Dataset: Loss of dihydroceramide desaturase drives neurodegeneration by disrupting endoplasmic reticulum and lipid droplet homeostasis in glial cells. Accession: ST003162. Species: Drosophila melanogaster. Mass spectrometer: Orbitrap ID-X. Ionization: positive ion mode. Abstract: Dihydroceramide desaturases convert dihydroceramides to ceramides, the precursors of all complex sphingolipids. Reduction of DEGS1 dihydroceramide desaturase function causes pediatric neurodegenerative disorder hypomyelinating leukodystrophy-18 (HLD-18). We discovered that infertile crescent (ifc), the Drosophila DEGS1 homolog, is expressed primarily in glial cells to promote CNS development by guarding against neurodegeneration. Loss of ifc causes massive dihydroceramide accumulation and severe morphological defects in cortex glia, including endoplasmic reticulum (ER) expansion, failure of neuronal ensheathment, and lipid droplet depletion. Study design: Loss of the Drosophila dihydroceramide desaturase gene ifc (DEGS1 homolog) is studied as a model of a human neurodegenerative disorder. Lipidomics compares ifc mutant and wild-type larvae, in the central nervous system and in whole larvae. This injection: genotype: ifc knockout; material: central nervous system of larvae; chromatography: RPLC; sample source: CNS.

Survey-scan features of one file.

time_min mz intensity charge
19.79 694.718 5.1e5 1
20.29 758.222 7.8e6 1
20.29 785.232 9.6e5 1
20.46 624.629 4.0e5 1
20.85 647.459 2.2e7 1
20.97 1362.942 7.7e5 1
21.00 809.484 5.0e5 1
21.04 832.240 7.9e5 1
21.07 1388.957 5.9e5 1
21.15 786.700 3.6e5 1
21.82 840.686 9.0e5 1
21.83 812.655 1.2e6 1
22.12 790.692 3.3e5 1
22.15 980.278 4.0e5 -
22.17 981.278 3.6e5 -
22.46 766.692 4.9e5 1
22.46 794.722 3.6e5 1
22.51 820.738 6.6e5 -
22.53 821.742 3.6e5 1
22.53 792.707 8.8e5 1
22.58 818.723 1.1e6 1
22.58 846.754 8.9e5 1
22.60 1054.296 7.8e5 1
22.60 1081.307 5.9e5 1
22.66 844.739 5.0e5 1
22.68 872.770 3.3e5 -
22.74 880.718 3.8e5 1
22.93 1170.342 3.9e5 1
22.94 1155.325 8.1e5 1
22.95 1128.315 1.3e6 1
22.97 794.723 5.5e5 1
22.98 822.752 3.7e5 -
23.00 820.739 1.7e6 1
23.00 848.769 1.3e6 1
23.00 825.694 3.7e5 1
23.01 890.817 4.1e5 1
23.04 846.754 2.0e6 1
23.04 874.785 1.4e6 1
23.04 916.832 4.4e5 1
23.04 851.710 4.1e5 1
23.10 872.770 6.5e5 1
23.11 900.801 4.4e5 1
23.21 1243.360 3.5e5 1
23.22 1202.333 1.6e6 1
23.22 1229.344 8.4e5 1
23.23 1245.359 4.1e5 -
23.39 822.754 4.0e5 1
23.39 850.782 3.2e5 1
23.41 848.770 1.3e6 1
23.42 876.800 9.8e5 1
23.43 902.817 8.8e5 1
23.44 874.786 1.1e6 1
23.45 1276.352 1.4e6 1
23.45 1317.379 3.3e5 1
23.46 1303.363 7.1e5 1
23.65 1350.371 1.1e6 1
23.65 1377.381 5.9e5 1
23.76 876.801 4.4e5 1
23.76 904.832 3.4e5 1
23.83 1425.390 8.9e5 1
23.83 1424.389 6.2e5 -
23.83 1451.400 3.8e5 1
